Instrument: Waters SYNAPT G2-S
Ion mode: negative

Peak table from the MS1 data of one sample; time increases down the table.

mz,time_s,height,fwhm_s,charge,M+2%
280.970,74,1.0e3,16,-,-
317.071,74,5.4e2,33,-,-
154.061,79,1.8e3,16,-,-
215.000,79,1.3e3,13,-,-
521.042,79,8.0e2,23,-,-
174.076,79,6.8e2,23,-,-
474.021,79,5.7e2,32,-,-
252.947,79,3.0e2,16,-,-
109.029,82,1.2e3,13,-,-
168.077,82,9.5e2,15,-,-
485.078,82,5.7e2,25,-,-
151.001,82,4.7e2,16,-,-
383.014,82,2.9e2,25,-,-
232.974,87,1.7e3,15,-,-
245.091,87,1.6e3,28,-,-
289.053,87,1.4e3,25,-,-
103.040,87,1.1e3,28,-,-
302.972,87,8.4e2,15,-,-
152.070,87,8.0e2,15,-,-
449.030,87,7.9e2,20,-,-
323.032,87,7.6e2,33,-,-
186.929,87,6.5e2,28,-,-
165.018,87,6.2e2,25,-,-
198.039,87,5.7e2,16,-,-
423.086,87,5.6e2,16,-,-
397.069,87,5.6e2,36,-,-
229.069,87,4.1e2,20,-,-
281.967,87,2.2e2,23,-,-
126.028,87,2.1e2,32,-,-
369.004,91,5.8e2,20,-,-
212.054,91,5.3e2,23,-,-
433.027,91,5.1e2,23,-,-
250.036,91,3.2e2,20,-,-
135.030,94,1.6e3,20,-,-
381.017,94,9.3e2,23,-,-
102.056,94,9.2e2,25,-,-
252.052,94,8.2e2,12,-,-
289.084,94,6.7e2,32,-,-
201.087,94,4.8e2,25,-,-
131.035,94,4.2e2,23,-,-
100.077,94,4.1e2,16,-,-
271.090,99,1.9e3,13,-,-
143.035,99,1.5e3,36,-,-
173.092,99,1.5e3,20,-,-
383.095,99,1.2e3,25,-,-
173.081,99,1.1e3,28,-,-
174.955,99,8.2e2,40,-,-
234.000,99,6.5e2,15,-,-
186.076,99,6.3e2,37,-,-
215.053,99,6.3e2,32,-,-
145.930,99,4.7e2,28,-,-
130.966,99,4.5e2,36,-,-
203.996,102,1.9e3,13,-,-
242.045,102,1.7e3,23,-,-
240.049,102,1.5e3,13,-,-
367.119,102,1.3e3,13,-,-
300.116,102,9.6e2,16,-,-
152.034,111,9.9e2,20,-,-
355.059,115,1.9e3,25,-,-
187.060,115,1.8e3,25,-,-
232.080,115,1.7e3,12,-,-
277.035,115,1.6e3,29,-,-
419.146,115,1.6e3,20,-,-
129.055,115,1.5e3,20,-,-
239.995,115,1.5e3,12,-,-
311.116,115,1.4e3,25,-,-
290.030,115,1.4e3,29,-,-
307.044,115,1.4e3,25,-,-
423.016,115,1.3e3,20,-,-
288.051,115,5.9e2,20,-,-
231.085,119,1.8e3,25,-,-
246.005,119,1.8e3,25,-,-
389.102,119,1.5e3,29,-,-
279.013,119,1.2e3,17,-,-
433.126,119,7.3e2,32,-,-
429.096,123,1.2e3,24,-,-
180.065,128,1.6e3,37,-,-
399.085,128,1.4e3,34,-,-
393.132,128,1.3e3,25,-,-
169.049,128,7.7e2,45,-,-
211.059,131,1.7e3,33,-,-
415.117,131,1.2e3,58,-,-
360.134,136,1.5e3,37,-,-
257.100,136,1.5e3,49,-,-
333.114,136,1.3e3,37,-,-
445.200,136,1.0e3,37,-,-
288.999,144,1.5e3,36,-,-
391.058,144,1.5e3,16,-,-
332.113,144,1.1e3,82,-,-
285.003,148,1.4e3,20,-,-
315.014,148,7.4e2,34,-,-
403.190,152,1.6e3,16,-,-
159.065,152,1.6e3,29,-,-
419.149,152,1.5e3,32,-,-
320.113,152,1.5e3,69,-,-
318.097,152,9.7e2,37,-,-
213.075,152,7.8e2,37,-,-
443.147,152,6.5e2,16,-,-
157.014,156,1.6e3,13,-,-
405.170,156,1.5e3,49,-,-
343.135,156,1.5e3,17,-,-
383.039,156,1.1e3,24,-,-
443.185,156,8.1e2,37,-,-
101.025,160,1.0e3,17,-,-
439.117,160,8.3e2,20,-,-
427.189,165,1.5e3,73,-,-
385.106,165,8.2e2,33,-,-
711.201,173,4.6e2,20,-,-
363.124,177,1.7e3,28,-,-
429.168,180,1.8e3,45,-,-
132.045,180,1.7e3,33,-,-
283.114,180,1.2e3,42,-,-
129.091,185,1.7e3,24,-,-
427.153,188,1.7e3,17,-,-
403.190,188,1.5e3,17,-,-
245.009,188,1.5e3,25,-,-
355.098,188,1.1e3,12,-,-
229.014,188,9.8e2,20,-,-
419.185,188,8.8e2,28,-,-
373.142,188,8.2e2,24,-,-
213.111,188,8.0e2,20,-,-
473.195,188,6.7e2,37,-,-
421.199,188,5.9e2,57,-,-
380.170,193,1.8e3,28,-,-
425.136,193,1.8e3,40,-,-
181.991,193,1.7e3,32,-,-
111.008,193,1.6e3,20,-,-
335.033,193,1.1e3,28,-,-
273.167,193,1.1e3,17,-,-
172.990,193,1.0e3,28,-,-
197.116,193,9.0e2,13,-,-
301.160,193,7.7e2,24,-,-
461.193,193,6.1e2,33,-,-
449.099,193,4.8e2,17,-,-
225.111,197,1.1e3,78,-,-
429.205,197,9.8e2,24,-,-
220.096,197,5.0e2,20,-,-
195.912,197,3.7e2,60,-,-
313.161,202,1.5e3,28,-,-
249.074,202,1.5e3,25,-,-
381.113,202,1.3e3,53,-,-
237.111,202,1.3e3,17,-,-
256.116,202,1.1e3,40,-,-
389.136,202,1.1e3,24,-,-
346.128,202,9.0e2,25,-,-
315.177,202,9.0e2,32,-,-
259.025,202,8.9e2,28,-,-
134.061,202,6.9e2,28,-,-
251.089,205,1.5e3,37,-,-
215.127,205,8.4e2,52,-,-
271.115,205,5.4e2,28,-,-
425.175,205,5.3e2,48,-,-
432.189,205,2.9e2,57,-,-
423.081,209,6.8e2,28,-,-
471.177,213,1.6e3,28,-,-
497.228,213,1.0e3,37,-,-
525.208,213,9.1e2,33,-,-
395.070,213,8.4e2,28,-,-
493.219,213,7.2e2,28,-,-
405.111,213,6.4e2,25,-,-
366.057,213,4.7e2,24,-,-
445.100,213,4.0e2,20,-,-
563.259,217,1.4e3,28,-,-
318.133,217,1.3e3,40,-,-
451.113,217,1.0e3,25,-,-
163.074,217,9.5e2,32,-,-
385.217,217,4.6e2,64,-,-
223.095,222,1.2e3,21,-,-
297.167,222,7.2e2,40,-,-
407.222,222,6.0e2,65,-,-
316.119,222,5.1e2,61,-,-
287.183,222,4.6e2,48,-,-
180.972,222,3.6e2,68,-,-
545.249,225,1.3e3,16,-,-
344.138,225,1.2e3,20,-,-
259.152,225,7.0e2,52,-,-
235.096,225,6.9e2,25,-,-
261.072,225,4.8e2,60,-,-
401.156,225,4.2e2,61,-,-
327.141,225,4.1e2,77,-,-
435.119,230,1.9e3,16,-,-
405.170,230,1.9e3,28,-,-
205.088,230,1.5e3,20,-,-
441.131,230,8.4e2,37,-,-
453.129,230,7.2e2,32,-,-
157.086,230,5.9e2,40,-,-
451.150,233,1.7e3,28,-,-
267.132,233,1.1e3,37,-,-
407.185,233,9.0e2,40,-,-
181.122,233,7.8e2,37,-,-
435.114,233,5.1e2,32,-,-
389.175,233,4.3e2,40,-,-
186.928,233,2.6e2,57,-,-
229.142,237,1.8e3,20,-,-
325.088,237,1.6e3,25,-,-
407.131,237,1.5e3,15,-,-
133.014,237,1.3e3,28,-,-
469.163,237,1.3e3,20,-,-
451.060,237,1.2e3,25,-,-
157.014,237,1.2e3,15,-,-
